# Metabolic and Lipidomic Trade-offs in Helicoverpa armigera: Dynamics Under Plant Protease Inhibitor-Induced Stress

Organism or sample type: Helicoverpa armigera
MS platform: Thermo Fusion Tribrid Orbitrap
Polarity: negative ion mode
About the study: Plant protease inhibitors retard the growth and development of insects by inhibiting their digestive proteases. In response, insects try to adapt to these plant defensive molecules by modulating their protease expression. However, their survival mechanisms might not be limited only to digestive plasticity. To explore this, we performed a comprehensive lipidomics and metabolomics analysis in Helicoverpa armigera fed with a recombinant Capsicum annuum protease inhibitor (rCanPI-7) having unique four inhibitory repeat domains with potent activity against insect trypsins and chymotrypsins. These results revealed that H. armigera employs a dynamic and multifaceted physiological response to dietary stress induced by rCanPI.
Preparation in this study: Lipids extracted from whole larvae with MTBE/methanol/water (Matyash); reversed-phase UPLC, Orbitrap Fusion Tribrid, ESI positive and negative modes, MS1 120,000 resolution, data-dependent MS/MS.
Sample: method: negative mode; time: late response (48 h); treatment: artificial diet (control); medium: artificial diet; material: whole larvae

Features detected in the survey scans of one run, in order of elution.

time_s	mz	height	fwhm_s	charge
240	828.2679	1.4e4	35	-
242	631.3311	4.3e4	16	1
242	429.2858	1.2e4	16	-
242	436.2830	1.2e4	12	-
242	649.3568	1.1e4	16	-
242	257.2122	1.0e4	28	-
244	974.2710	2.2e4	39	-
244	397.3070	1.9e4	16	-
244	699.3188	1.3e4	14	-
246	529.2806	7.7e4	19	1
246	627.4845	3.9e4	53	-
246	707.4377	3.8e4	14	1
246	553.3150	3.1e4	16	1
246	521.2486	1.7e4	19	-
246	571.3404	1.4e4	14	1
247	519.2518	5.1e4	17	-
251	351.1268	9.8e3	7	-
252	463.2915	1.2e4	19	-
252	573.3138	9.8e3	9	-
254	580.3620	2.7e4	14	-
254	583.3427	1.9e4	14	1
256	466.2937	4.6e4	18	1
256	414.3012	1.8e4	16	1
258	492.3094	1.6e4	32	1
260	666.8417	2.1e4	105	-
262	498.1924	4.9e4	18	1
262	436.1920	3.5e4	20	1
262	473.2825	2.7e4	14	1
262	362.7142	2.6e4	81	-
262	452.1871	2.4e4	20	-
262	453.1955	2.4e4	20	1
262	644.8514	1.9e4	105	-
262	541.2045	1.8e4	11	-
262	488.1633	1.5e4	14	-
262	312.2543	1.4e4	14	-
262	566.1797	1.1e4	13	-
262	598.2741	1.0e4	14	-
263	509.3482	1.3e4	14	-
263	443.3014	1.1e4	28	-
267	464.3144	9.0e4	16	1
267	471.3478	8.8e4	14	1
267	301.2171	4.9e4	16	1
267	360.7145	2.2e4	101	-
267	539.3354	1.1e4	16	-
269	576.8639	2.2e4	107	-
271	410.2733	3.7e4	16	1
271	628.4877	1.8e4	53	-
271	520.2555	1.7e4	16	-
271	725.4272	1.5e4	14	1
271	621.4008	1.3e4	16	-
271	446.1403	9.5e3	14	-
272	382.2962	2.6e4	18	1
272	440.8889	2.0e4	105	-
272	452.8717	1.1e4	128	-
272	592.8369	9.7e3	48	-
274	773.4482	5.2e4	14	1
274	622.3371	1.4e4	16	-
276	489.3069	4.0e4	19	1
276	508.8763	2.1e4	108	-
276	763.4194	2.0e4	12	-
276	727.4432	2.0e4	14	1
276	341.2695	1.2e4	25	-
276	710.3733	9.9e3	12	-
276	292.9867	9.5e3	110	-
278	690.4718	2.2e4	28	1
278	444.3118	1.3e4	16	-
278	533.3264	1.2e4	11	-
279	394.8908	4.0e4	202	-
279	804.5037	1.6e4	30	1
279	393.3009	1.0e4	30	-
279	651.3903	9.4e3	11	-
281	377.1424	8.6e4	14	1
281	422.1401	6.7e4	14	1
281	406.1451	3.2e4	18	1
281	378.1506	2.8e4	14	-
281	447.3073	2.3e4	12	1
281	449.3271	1.2e4	57	-
281	296.8902	1.2e4	91	-
281	654.3597	9.6e3	7	-
283	436.8769	2.7e4	99	-
283	447.9092	1.3e4	39	-
283	609.4009	9.5e3	12	-
285	334.2517	4.2e4	12	1
285	344.2804	2.0e4	11	-
285	638.3184	1.9e4	12	-
285	463.3430	1.3e4	43	-
285	735.3058	1.1e4	11	-
285	406.2573	9.5e3	16	-
286	277.2172	7.0e4	19	1
286	611.2993	5.0e4	11	1
288	689.3156	1.7e4	14	1
288	1044.2745	1.1e4	12	-
290	704.3367	6.2e4	16	-
290	772.3247	5.0e4	14	-
290	840.3121	3.0e4	16	1
290	908.2997	2.4e4	16	1
290	475.1902	2.1e4	23	-
290	694.3088	1.3e4	14	-
290	558.3337	1.2e4	16	-
290	326.2701	1.2e4	20	-
